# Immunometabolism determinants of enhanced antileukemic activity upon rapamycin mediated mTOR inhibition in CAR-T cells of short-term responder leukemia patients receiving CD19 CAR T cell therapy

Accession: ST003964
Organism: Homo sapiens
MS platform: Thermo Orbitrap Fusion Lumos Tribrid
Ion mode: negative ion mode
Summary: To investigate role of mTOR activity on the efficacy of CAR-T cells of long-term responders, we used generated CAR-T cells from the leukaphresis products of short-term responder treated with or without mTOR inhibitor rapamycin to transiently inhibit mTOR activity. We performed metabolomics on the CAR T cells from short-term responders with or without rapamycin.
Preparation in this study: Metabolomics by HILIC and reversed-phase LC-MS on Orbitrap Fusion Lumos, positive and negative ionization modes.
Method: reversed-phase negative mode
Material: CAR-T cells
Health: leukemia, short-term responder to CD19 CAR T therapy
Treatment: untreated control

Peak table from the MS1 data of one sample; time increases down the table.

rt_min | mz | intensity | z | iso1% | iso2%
2.15 | 100.934 | 3.3e5 | - | - | -
2.17 | 134.895 | 2.9e5 | - | - | -
2.17 | 136.892 | 9.4e4 | - | - | -
2.17 | 450.882 | 8.7e4 | - | - | -
2.17 | 255.938 | 4.4e5 | - | - | -
2.17 | 257.819 | 2.1e5 | - | - | -
2.17 | 118.927 | 1.9e5 | - | - | -
2.17 | 257.935 | 1.5e5 | - | - | -
2.18 | 237.972 | 3.0e5 | - | - | -
2.18 | 315.949 | 2.7e5 | - | - | -
2.18 | 382.894 | 2.6e5 | 1 | 12 | -
2.18 | 211.014 | 2.2e5 | - | - | -
2.18 | 222.970 | 2.0e5 | - | - | -
2.18 | 179.003 | 1.9e5 | - | - | -
2.18 | 204.997 | 1.8e5 | - | - | -
2.18 | 333.955 | 1.4e5 | - | - | -
2.18 | 305.921 | 1.2e5 | - | - | -
2.18 | 288.957 | 7.4e4 | - | - | -
2.18 | 345.905 | 7.2e4 | - | - | -
2.19 | 263.972 | 1.7e5 | - | - | -
2.20 | 272.941 | 7.6e4 | - | - | -
2.21 | 228.977 | 6.8e5 | - | - | -
2.21 | 203.967 | 6.5e5 | - | - | -
2.21 | 189.032 | 6.0e5 | - | - | -
2.21 | 305.023 | 5.5e5 | 1 | 11 | 7
2.21 | 291.892 | 5.5e5 | - | - | -
2.21 | 260.962 | 5.0e5 | 1 | 12 | -
2.21 | 287.060 | 5.0e5 | 1 | 9 | -
2.21 | 318.998 | 3.7e5 | 1 | 8 | 56
2.21 | 294.013 | 3.6e5 | - | - | -
2.21 | 102.028 | 3.5e5 | - | - | -
2.21 | 241.003 | 2.5e5 | - | - | -
2.21 | 363.995 | 2.4e5 | 1 | 10 | -
2.21 | 210.940 | 2.4e5 | - | - | -
2.21 | 327.006 | 2.3e5 | 1 | 13 | -
2.21 | 271.933 | 2.2e5 | - | - | -
2.21 | 412.936 | 2.1e5 | - | - | -
2.21 | 593.023 | 2.1e5 | 1 | 25 | -
2.21 | 176.979 | 2.0e5 | - | - | -
2.21 | 615.005 | 2.0e5 | 1 | 44 | -
2.21 | 281.043 | 1.8e5 | - | - | -
2.21 | 471.979 | 1.8e5 | 1 | 25 | 66
2.21 | 409.112 | 1.7e5 | 1 | 12 | -
2.21 | 301.011 | 1.7e5 | - | - | -
2.21 | 479.987 | 1.6e5 | 1 | 27 | -
2.21 | 516.976 | 1.6e5 | 1 | 22 | -
2.21 | 309.042 | 1.5e5 | - | - | -
2.21 | 219.021 | 1.4e5 | - | - | -
2.21 | 421.068 | 1.3e5 | - | - | -
2.21 | 415.967 | 1.3e5 | - | - | -
2.21 | 339.079 | 1.3e5 | 1 | 14 | -
2.21 | 370.008 | 1.3e5 | 1 | 20 | -
2.21 | 391.990 | 1.3e5 | 1 | 19 | 38
2.21 | 249.903 | 1.2e5 | - | - | -
2.21 | 153.869 | 1.1e5 | - | - | -
2.21 | 279.891 | 1.1e5 | - | - | -
2.21 | 267.054 | 1.1e5 | - | - | -
2.21 | 298.012 | 9.6e4 | - | - | -
2.21 | 218.975 | 8.7e4 | - | - | -
2.21 | 322.993 | 8.0e4 | - | - | -
2.21 | 224.965 | 7.7e4 | - | - | -
2.21 | 327.049 | 7.4e4 | - | - | -
2.21 | 292.013 | 7.4e4 | - | - | -
2.21 | 143.026 | 7.2e4 | - | - | -
2.22 | 197.808 | 6.6e5 | - | - | -
2.22 | 285.880 | 5.5e5 | 1 | 5 | 10
2.22 | 331.985 | 4.7e5 | 1 | 12 | 30
2.22 | 195.811 | 4.7e5 | - | - | -
2.22 | 462.024 | 4.1e5 | 1 | 19 | -
2.22 | 199.805 | 3.3e5 | - | - | -
2.22 | 353.967 | 2.3e5 | 1 | 10 | 35
2.22 | 264.072 | 1.9e5 | - | - | -
2.22 | 403.095 | 1.6e5 | - | - | -
2.22 | 303.026 | 1.2e5 | - | - | -
2.22 | 281.052 | 1.1e5 | - | - | -
2.22 | 218.948 | 9.5e4 | - | - | -
2.22 | 116.933 | 7.9e4 | - | - | -
2.22 | 202.978 | 7.8e4 | - | - | -
2.22 | 201.802 | 7.2e4 | - | - | -
2.23 | 295.002 | 2.1e5 | - | - | -
2.23 | 116.932 | 9.1e4 | - | - | -
2.23 | 435.926 | 8.7e4 | 1 | 24 | -
2.23 | 189.019 | 8.4e4 | - | - | -
2.23 | 386.985 | 7.3e4 | - | - | -
2.25 | 119.032 | 1.7e5 | - | - | -
2.25 | 327.869 | 7.4e4 | - | - | -
2.26 | 117.019 | 2.9e5 | - | - | -
2.26 | 261.972 | 1.3e5 | - | - | -
2.26 | 320.063 | 1.0e5 | - | - | -
2.26 | 227.981 | 7.3e4 | - | - | -
2.26 | 264.960 | 7.6e4 | - | - | -
2.29 | 255.822 | 2.1e5 | - | - | -
2.29 | 341.133 | 1.6e5 | 1 | 15 | -
2.33 | 241.892 | 2.6e5 | - | - | -
2.33 | 378.778 | 7.5e4 | - | - | -
2.34 | 146.923 | 1.7e5 | - | - | -
2.34 | 275.880 | 1.1e5 | - | - | -
2.34 | 136.910 | 7.7e4 | - | - | -
2.34 | 221.843 | 7.5e4 | - | - | -
2.35 | 261.851 | 4.2e5 | 1 | 15 | -
2.35 | 227.894 | 3.4e5 | - | - | -
2.35 | 125.873 | 2.3e5 | - | - | -
2.35 | 163.897 | 1.6e5 | - | - | -
2.35 | 119.908 | 1.3e5 | - | - | -
2.35 | 137.899 | 7.8e4 | - | - | -
2.36 | 217.866 | 5.3e5 | - | - | -
2.36 | 129.936 | 2.7e5 | - | - | -
2.36 | 236.929 | 2.6e5 | - | - | -
2.36 | 135.902 | 2.4e5 | - | - | -
2.36 | 197.902 | 2.3e5 | - | - | -
2.36 | 309.857 | 1.5e5 | - | - | -
2.36 | 101.941 | 1.5e5 | - | - | -
2.36 | 205.936 | 1.1e5 | - | - | -
2.36 | 342.825 | 9.8e4 | - | - | -
2.36 | 350.858 | 9.2e4 | - | - | -
2.36 | 199.899 | 8.8e4 | - | - | -
2.37 | 233.931 | 3.7e5 | - | - | -
2.37 | 127.870 | 1.5e5 | - | - | -
2.37 | 157.863 | 1.5e5 | - | - | -
2.37 | 164.957 | 1.2e5 | - | - | -
2.37 | 194.924 | 9.4e4 | - | - | -
2.40 | 159.860 | 9.3e4 | - | - | -
2.41 | 209.834 | 2.1e5 | - | - | -
2.41 | 275.010 | 8.8e4 | - | - | -
2.41 | 276.017 | 8.2e4 | - | - | -
2.42 | 237.930 | 9.1e4 | - | - | -
2.42 | 247.962 | 8.1e4 | - | - | -
2.43 | 192.929 | 2.3e5 | - | - | -
2.43 | 219.845 | 1.1e5 | - | - | -
2.43 | 179.936 | 8.1e4 | - | - | -
2.43 | 184.916 | 7.3e4 | - | - | -
2.44 | 329.839 | 9.9e4 | - | - | -
2.44 | 219.863 | 9.4e4 | - | - | -
2.45 | 207.837 | 6.8e5 | - | - | -
2.45 | 118.927 | 1.5e5 | - | - | -
2.45 | 356.831 | 1.2e5 | - | - | -
2.45 | 265.851 | 9.5e4 | - | - | -
2.46 | 173.926 | 3.6e5 | - | - | -
2.46 | 231.932 | 1.9e5 | - | - | -
2.46 | 229.874 | 1.6e5 | - | - | -
2.47 | 303.914 | 1.3e5 | - | - | -
2.51 | 239.903 | 4.4e5 | - | - | -
2.51 | 224.861 | 7.6e4 | - | - | -
2.52 | 420.841 | 2.4e5 | 1 | 13 | -
2.52 | 315.864 | 1.6e5 | - | - | -
2.53 | 307.856 | 2.8e5 | - | - | -
2.55 | 375.843 | 7.5e4 | - | - | -
2.56 | 312.095 | 9.7e4 | - | - | -
2.57 | 134.047 | 8.1e4 | - | - | -
2.61 | 118.927 | 1.4e5 | - | - | -
2.62 | 276.017 | 8.3e4 | - | - | -
2.62 | 284.025 | 7.3e4 | - | - | -
2.63 | 275.010 | 8.0e4 | - | - | -
2.66 | 180.900 | 1.5e5 | - | - | -
2.72 | 118.927 | 1.4e5 | - | - | -
2.72 | 424.818 | 7.7e4 | - | - | -
2.73 | 146.939 | 5.7e5 | - | - | -
2.73 | 285.908 | 2.8e5 | - | - | -
2.73 | 321.049 | 1.2e5 | - | - | -
2.73 | 488.829 | 8.9e4 | - | - | -
2.76 | 257.914 | 1.7e5 | - | - | -
2.76 | 209.927 | 1.4e5 | - | - | -
2.76 | 102.949 | 1.2e5 | - | - | -
2.82 | 161.046 | 1.1e5 | - | - | -
2.99 | 282.084 | 2.9e5 | 1 | 11 | -
3.02 | 365.885 | 9.3e4 | - | - | -
3.06 | 235.944 | 1.7e5 | - | - | -
3.06 | 281.950 | 1.6e5 | - | - | -
3.06 | 253.955 | 8.0e4 | - | - | -
3.09 | 118.927 | 1.1e5 | - | - | -
3.10 | 135.031 | 9.8e4 | - | - | -
3.11 | 335.061 | 4.1e5 | 1 | 12 | -
3.11 | 411.996 | 3.8e5 | 1 | 27 | -
3.19 | 118.927 | 1.0e5 | - | - | -
3.38 | 118.927 | 9.4e4 | - | - | -
3.45 | 134.865 | 1.2e5 | - | - | -
3.45 | 118.927 | 9.1e4 | - | - | -
3.46 | 371.901 | 1.1e5 | - | - | -
3.51 | 118.927 | 8.6e4 | - | - | -
3.63 | 118.927 | 8.0e4 | - | - | -
3.73 | 118.927 | 7.9e4 | - | - | -
3.81 | 129.019 | 8.4e4 | - | - | -
3.83 | 118.927 | 7.4e4 | - | - | -
4.19 | 118.927 | 7.3e4 | - | - | -
4.70 | 334.911 | 7.3e4 | - | - | -
4.86 | 162.839 | 1.4e5 | - | - | -
4.91 | 242.943 | 1.1e5 | - | - | -
4.92 | 248.919 | 1.5e5 | - | - | -
4.93 | 258.916 | 1.2e5 | - | - | -
4.96 | 188.908 | 1.0e5 | - | - | -
5.05 | 160.842 | 1.5e5 | - | - | -
5.05 | 170.871 | 8.6e4 | - | - | -
5.19 | 300.977 | 1.4e5 | - | - | -
5.20 | 290.948 | 1.2e5 | - | - | -
5.23 | 421.054 | 2.8e5 | - | - | -
5.23 | 421.127 | 1.4e5 | - | - | -
5.23 | 544.067 | 1.1e5 | 1 | 27 | -
5.23 | 423.052 | 1.1e5 | 1 | 20 | -
5.24 | 353.139 | 4.8e5 | 1 | 17 | -
5.24 | 499.069 | 2.4e5 | - | - | -
